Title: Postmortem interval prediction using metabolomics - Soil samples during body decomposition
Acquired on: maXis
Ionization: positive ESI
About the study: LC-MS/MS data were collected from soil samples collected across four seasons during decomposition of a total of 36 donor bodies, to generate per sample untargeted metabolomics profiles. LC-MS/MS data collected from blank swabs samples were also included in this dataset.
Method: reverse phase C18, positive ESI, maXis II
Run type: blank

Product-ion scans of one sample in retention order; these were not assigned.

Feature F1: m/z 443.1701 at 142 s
SHORT: 177.0947; 213.0008; 315.8782; 390.1790 | MEDIUM: 163.0770; 191.0159; 200.9892; 233.0292; 234.0804; 235.0029; 235.0586; 289.2874; 295.1946; 315.1088; 389.1745 | TALL: 233.0786

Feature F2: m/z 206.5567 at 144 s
MEDIUM: 143.9758; 196.9802; 202.9705 | TALL: 105.0305; 137.1334; 144.0148

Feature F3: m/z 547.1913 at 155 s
SHORT: 234.0797; 339.1184 | MEDIUM: 233.0790; 338.1105 | TALL: 337.1045

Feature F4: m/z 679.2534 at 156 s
SHORT: 339.1082; 367.1341 | MEDIUM: 338.1117; 366.1329 | TALL: 337.1028; 365.1339

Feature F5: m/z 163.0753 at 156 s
TALL: 105.0355

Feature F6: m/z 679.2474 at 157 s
SHORT: 367.1367 | MEDIUM: 338.1076; 366.1411 | TALL: 337.1046; 365.1352

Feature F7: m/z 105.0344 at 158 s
SHORT: 104.9946 | MEDIUM: 105.0136; 105.0727 | TALL: 105.0354

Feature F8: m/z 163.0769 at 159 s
MEDIUM: 117.0359; 123.0804 | TALL: 105.0338

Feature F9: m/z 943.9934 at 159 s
SHORT: 298.9112; 327.1980; 337.0396; 337.0978; 337.2222; 338.0918; 377.8880; 407.0696; 433.9443; 453.9368; 470.0041; 517.0360; 539.0087; 565.9465; 567.9849; 573.2686; 581.2543; 621.9323; 625.1238; 627.4277; 630.4005; 633.3044; 643.3781; 658.9658; 658.9999; 663.3548; 667.2569; 669.8806; 677.9706; 686.0189; 697.9103; 817.7037; 900.5353; 902.0089 | MEDIUM: 365.1408 | TALL: 944.0027

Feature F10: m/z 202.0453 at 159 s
MEDIUM: 158.9396; 161.0818; 177.1703 | TALL: 202.0467

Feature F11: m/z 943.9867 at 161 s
SHORT: 175.0905; 217.2120; 337.2640; 341.9067; 470.0544; 472.8286; 607.1481; 625.8893; 632.3402; 633.1721; 635.2396; 658.9894; 661.2882; 663.3736; 677.9621; 702.9284; 714.0876; 735.3324; 790.0283; 848.8987; 907.1183; 928.6495 | MEDIUM: 381.0721; 505.1646; 591.1442; 668.1077; 871.7437; 932.4304 | TALL: 943.9973

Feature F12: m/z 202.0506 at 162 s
TALL: 117.9240; 165.0079; 178.9351; 195.0746

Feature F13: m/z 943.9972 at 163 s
SHORT: 177.0537; 208.1292; 212.2563; 249.0934; 321.2184; 336.9574; 339.0082; 424.4744; 449.0123; 545.8488; 547.4666; 559.1465; 564.0862; 657.9792; 690.9712; 845.1124; 850.0475; 901.9664 | TALL: 943.9908

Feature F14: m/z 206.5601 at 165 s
MEDIUM: 135.1031; 179.9727; 197.0047 | TALL: 105.0326; 130.0736

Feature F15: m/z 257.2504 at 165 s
MEDIUM: 194.8896 | TALL: 89.0521; 95.0884; 134.0833; 163.0856; 181.1707; 225.0426; 232.9852; 235.0930

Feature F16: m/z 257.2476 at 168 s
SHORT: 89.0526; 203.1328; 215.1842 | MEDIUM: 141.0932; 158.1057; 163.1548; 164.1077; 197.1267; 203.0624; 239.1275; 247.0492; 253.0540 | TALL: 163.0730; 257.2470

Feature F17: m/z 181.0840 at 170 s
MEDIUM: 83.0517; 93.0753; 97.9706; 105.0363; 141.9652; 157.9662; 159.9668; 176.9913; 177.9561 | TALL: 181.0811

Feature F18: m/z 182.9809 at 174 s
MEDIUM: 95.0704; 107.0917; 119.0846; 121.1042; 137.0509; 141.9581; 159.9242 | TALL: 159.9665

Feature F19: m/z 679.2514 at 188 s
SHORT: 338.0755; 367.1409 | MEDIUM: 338.1094; 366.1398 | TALL: 337.1031; 365.1347

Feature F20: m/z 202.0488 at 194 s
MEDIUM: 88.0281; 175.0460; 176.9716; 178.9911 | TALL: 202.0449

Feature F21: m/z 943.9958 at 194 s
SHORT: 76.0321; 184.7769; 211.0611; 336.0839; 350.7588; 390.7779; 391.9172; 409.0044; 410.9358; 424.4308; 433.9329; 433.9576; 471.1119; 490.2464; 529.0450; 532.8744; 545.9738; 599.0145; 604.9459; 619.1013; 631.1453; 633.3253; 677.9454; 762.3773; 787.1423; 901.8582; 902.0116; 927.0491 | MEDIUM: 480.4443 | TALL: 944.0035

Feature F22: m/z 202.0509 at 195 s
SHORT: 179.0479; 179.1743 | MEDIUM: 87.0372; 109.1090; 135.1105; 179.0138; 199.0861 | TALL: 202.0534

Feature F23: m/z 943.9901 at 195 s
MEDIUM: 501.0819; 547.1163; 762.0300; 881.9745; 935.1583 | TALL: 164.9313; 233.1014; 333.0166; 337.0362; 337.1037; 368.4485; 377.8887; 398.8766; 409.8398; 421.9266; 565.9692; 566.9449; 633.2397; 635.3322; 643.1309; 647.0836; 652.7096; 657.9806; 678.0018; 750.6143; 790.9973; 873.4126; 889.9724

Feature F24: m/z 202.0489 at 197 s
SHORT: 115.9983; 155.0113; 178.9899; 187.1055 | MEDIUM: 111.1185; 167.0987; 174.0656 | TALL: 202.0472

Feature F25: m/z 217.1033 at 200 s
MEDIUM: 160.9940; 178.9928; 197.0248; 199.0733 | TALL: 105.0334

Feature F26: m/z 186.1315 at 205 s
MEDIUM: 86.0872; 121.1606; 135.9478; 145.1217; 148.9644; 163.0707; 181.0036 | TALL: 102.0991; 163.1142; 186.1307

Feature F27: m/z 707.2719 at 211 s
SHORT: 233.0097; 249.0331; 285.0532; 321.2016; 337.1147; 365.8741; 365.9643; 367.0538; 367.1163; 390.0517; 393.1377; 395.0366; 407.0423; 408.0739; 409.0186; 409.0525; 494.9081; 579.9722; 638.2338; 647.1733 | MEDIUM: 338.1071; 365.0453; 365.0706; 366.1357 | TALL: 365.1386

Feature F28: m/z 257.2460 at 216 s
MEDIUM: 85.0659; 105.0685; 137.0777; 163.0210; 163.0623; 164.0682; 234.0810 | TALL: 257.2480

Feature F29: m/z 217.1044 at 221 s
MEDIUM: 160.9673; 163.0066; 178.9921; 180.0038; 183.0963; 195.0420; 197.0183; 211.0093 | TALL: 105.0312; 215.0187

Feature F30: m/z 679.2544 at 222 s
SHORT: 367.1468 | MEDIUM: 338.1030; 366.1371 | TALL: 337.1043; 365.1351
